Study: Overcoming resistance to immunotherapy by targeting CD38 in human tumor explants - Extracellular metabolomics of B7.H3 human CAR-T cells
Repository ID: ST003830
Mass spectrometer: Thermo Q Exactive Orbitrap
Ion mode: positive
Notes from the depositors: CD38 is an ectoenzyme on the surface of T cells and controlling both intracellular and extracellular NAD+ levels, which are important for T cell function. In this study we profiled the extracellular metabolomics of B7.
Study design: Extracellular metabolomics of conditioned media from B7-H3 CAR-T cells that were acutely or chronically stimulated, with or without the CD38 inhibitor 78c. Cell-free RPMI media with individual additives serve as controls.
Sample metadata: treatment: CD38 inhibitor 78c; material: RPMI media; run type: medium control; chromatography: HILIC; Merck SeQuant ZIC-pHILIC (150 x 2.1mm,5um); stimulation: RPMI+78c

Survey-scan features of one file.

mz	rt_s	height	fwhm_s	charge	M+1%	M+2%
141.066	188	6.3e6	14	1	8	-
83.060	188	4.1e6	30	-	-	-
213.087	188	4.1e6	18	-	-	-
140.082	192	3.8e6	18	-	-	-
192.087	193	2.2e7	12	1	7	-
120.066	193	2.1e7	15	1	6	3
136.087	193	5.1e6	16	1	9	-
355.063	194	1.6e8	15	1	21	4
184.108	196	9.2e6	14	1	9	-
113.071	197	7.3e6	12	1	6	-
187.071	200	4.9e6	15	1	11	24
204.123	204	4.4e6	24	-	-	-
187.108	204	3.7e6	15	1	10	-
98.071	207	5.3e6	6	-	-	-
101.071	207	3.8e6	5	-	-	-
73.076	207	3.6e6	6	-	-	-
118.086	208	4.0e6	37	-	-	-
343.131	209	4.2e6	10	1	13	-
185.092	212	1.7e8	17	1	9	1
167.082	212	1.3e7	17	1	9	-
207.074	212	7.8e6	13	1	8	-
109.076	214	3.8e6	17	-	-	-
222.097	214	3.7e6	14	1	12	-
127.087	215	5.3e7	17	1	6	-
169.061	215	9.0e6	13	1	8	-
184.061	215	4.7e6	15	1	12	-
202.071	216	9.1e6	16	1	8	4
114.074	217	5.7e6	13	1	6	-
113.071	219	1.0e8	13	1	6	-
95.060	219	1.2e7	12	1	5	-
200.056	219	7.7e6	12	1	10	-
232.154	221	3.4e7	22	1	12	1
170.081	222	5.7e8	7	-	-	-
199.080	222	4.4e6	14	1	6	-
171.077	223	5.4e6	20	1	7	-
124.076	223	4.0e6	16	1	6	-
152.071	224	8.3e7	16	1	9	-
134.060	224	1.3e7	16	1	11	-
170.073	224	3.9e6	10	-	-	-
274.055	224	3.8e6	15	-	-	-
170.089	224	3.6e6	14	-	-	-
171.084	225	5.2e7	16	1	2	-
347.141	225	1.0e7	12	1	16	-
111.055	225	4.7e6	14	1	6	-
308.093	226	5.1e6	10	1	18	-
170.074	226	4.0e6	15	-	-	-
196.078	228	4.2e6	16	-	-	-
143.082	229	1.2e7	13	1	7	-
212.103	231	5.2e6	17	-	-	-
150.076	234	7.3e6	31	1	6	11
118.086	234	4.2e6	25	-	-	-
186.076	234	3.6e6	16	1	8	-
234.134	236	4.1e6	37	-	-	-
335.106	240	1.8e8	28	1	18	4
279.059	240	1.6e7	25	-	-	-
83.060	243	3.8e6	21	-	-	-
402.126	244	5.9e6	30	1	17	-
172.060	245	1.9e7	18	1	9	1
215.103	245	7.8e6	37	1	10	-
213.087	245	5.4e6	42	-	-	-
257.077	246	1.1e8	30	1	11	1
137.046	246	7.2e6	9	1	5	-
251.077	246	5.5e6	16	1	14	-
215.139	247	4.8e6	25	-	-	-
252.108	247	3.9e6	18	1	14	-
232.082	248	1.3e7	14	1	11	-
74.060	249	6.3e6	14	1	4	-
180.087	252	1.3e8	30	1	7	-
157.097	253	2.8e7	22	1	7	-
112.051	253	3.7e6	17	1	5	-
125.071	260	1.3e7	14	1	7	2
130.050	260	6.8e6	13	1	7	-
126.066	260	4.4e6	18	1	6	-
143.082	261	1.2e8	17	1	7	-
376.102	261	4.0e6	26	-	-	-
172.061	262	1.1e7	14	-	-	-
186.076	262	3.7e6	13	1	12	-
112.039	263	7.1e6	15	1	7	28
220.118	266	7.2e7	16	1	9	1
290.123	266	2.8e7	16	1	14	3
705.226	266	5.5e6	17	1	38	-
410.120	266	5.3e6	14	1	21	9
242.100	266	3.6e6	14	1	11	-
328.139	267	1.8e7	43	1	16	-
310.129	267	1.2e7	53	1	14	-
117.085	269	1.2e7	5	-	-	-
115.087	270	4.3e6	9	-	-	-
466.176	271	3.9e7	21	1	23	3
422.186	271	3.7e6	21	1	26	-
198.087	273	1.4e8	40	1	8	-
138.066	273	6.0e6	41	-	-	-
180.077	273	5.0e6	41	1	11	-
358.154	273	4.4e6	20	-	-	-
218.139	274	3.5e7	20	1	10	-
114.066	275	1.0e9	8	1	0	-
227.125	276	7.3e7	13	1	8	-
115.063	276	1.2e7	14	-	-	-
114.061	277	3.9e6	17	-	-	-
230.144	278	3.7e6	13	-	-	-
114.066	279	1.0e9	9	1	5	-
117.085	279	2.9e7	15	1	4	-
311.146	279	4.2e6	15	1	11	-
136.048	279	3.7e6	16	-	-	-
114.070	282	7.4e6	18	1	15	11
289.055	283	1.5e7	26	1	14	-
103.054	284	8.1e6	5	-	-	-
118.065	285	7.5e6	6	-	-	-
148.060	287	6.0e6	13	-	-	-
454.135	289	5.5e6	15	1	29	-
245.095	290	1.7e7	20	1	12	-
410.174	290	5.0e6	17	-	-	-
227.085	290	3.9e6	18	-	-	-
190.086	291	5.4e6	17	-	-	-
229.155	291	5.3e6	25	1	13	-
166.086	293	9.9e8	16	1	10	-
120.081	293	6.8e8	16	1	0	-
353.116	293	4.0e8	28	1	17	4
121.084	293	5.9e7	9	1	4	-
129.105	293	4.6e7	9	-	-	-
309.127	293	4.5e7	31	-	-	-
375.098	293	2.4e7	31	-	-	-
160.043	293	1.1e7	29	-	-	-
149.060	293	9.5e6	16	1	12	-
175.110	293	6.8e6	18	-	-	-
107.049	293	4.6e6	15	1	7	-
128.101	293	3.8e6	17	-	-	-
727.208	293	3.6e6	15	1	43	13
176.114	294	9.2e7	16	-	-	-
103.054	294	3.2e7	16	1	11	-
118.065	294	1.8e7	10	1	11	-
144.081	294	7.9e6	17	1	12	-
131.049	294	6.7e6	16	1	14	-
391.072	294	4.8e6	28	-	-	-
121.084	295	4.9e7	3	1	5	-
166.080	295	4.5e6	13	-	-	-
83.060	300	3.6e6	20	-	-	-
187.108	306	2.8e7	15	1	11	-
276.144	308	5.3e7	30	-	-	-
231.098	308	3.7e7	18	1	10	1
171.076	308	7.3e6	24	1	9	-
140.107	309	7.7e6	7	1	10	-
302.125	309	7.3e6	12	1	15	3
294.155	312	1.2e8	31	1	13	2
158.118	312	5.4e7	13	1	8	-
277.147	312	6.3e6	30	-	-	-
140.107	313	1.0e7	7	1	8	-
146.081	313	9.1e6	34	1	9	-
111.081	313	6.4e6	9	1	8	-
291.119	313	6.1e6	16	1	14	-
104.071	313	4.4e6	24	1	7	-
148.060	314	2.1e7	29	-	-	-
112.051	314	2.0e7	14	1	6	-
159.028	314	1.2e7	17	1	9	-
86.060	314	8.0e6	25	1	5	-
137.046	315	3.2e8	15	1	5	-
185.092	315	1.9e7	15	1	8	-
141.066	315	1.1e7	21	1	7	-
138.043	315	4.3e6	15	1	10	-
120.066	315	4.2e6	15	-	-	-
86.096	316	1.5e7	3	-	-	-
202.071	316	1.4e7	14	1	10	-
173.092	317	1.5e8	16	1	7	1
155.082	317	8.0e6	16	1	8	-
86.096	318	4.1e7	3	-	-	-
139.119	320	9.1e6	5	-	-	-
268.140	321	1.7e7	15	1	12	-
86.096	322	1.5e8	5	-	-	-
87.100	325	1.1e7	3	-	-	-
132.107	328	8.7e6	20	-	-	-
87.100	329	1.6e7	10	1	3	-
209.092	330	7.4e6	18	1	14	-
173.129	330	4.2e6	25	-	-	-
132.102	331	1.2e9	13	1	7	-
86.096	331	2.7e8	11	1	0	-
139.119	332	3.3e7	17	-	-	-
133.099	332	4.1e6	21	-	-	-
86.097	335	2.4e8	7	-	-	-
132.097	335	8.2e6	20	-	-	-
230.114	335	3.6e6	21	1	10	-
132.098	336	8.2e6	14	-	-	-
86.097	339	1.7e8	5	-	-	-
200.165	343	3.7e6	44	1	11	-
83.060	343	3.6e6	47	-	-	-
76.076	344	4.2e6	12	-	-	-
204.123	345	7.7e7	14	1	10	1
335.106	345	5.9e6	17	1	19	5
130.086	350	5.8e6	16	-	-	-
139.119	354	2.6e7	5	-	-	-
132.095	354	3.7e6	14	-	-	-
92.110	355	6.5e6	22	-	-	-
134.106	356	5.0e6	20	-	-	-
86.096	358	3.0e8	5	1	5	-
139.119	358	2.8e7	5	-	-	-
132.097	358	8.0e6	17	-	-	-
132.106	358	7.2e6	14	-	-	-
118.082	358	5.2e6	9	-	-	-
132.109	358	4.1e6	17	-	-	-
150.058	359	5.0e6	5	-	-	-
118.086	362	7.7e8	17	1	6	-
235.165	362	3.4e7	13	1	11	-
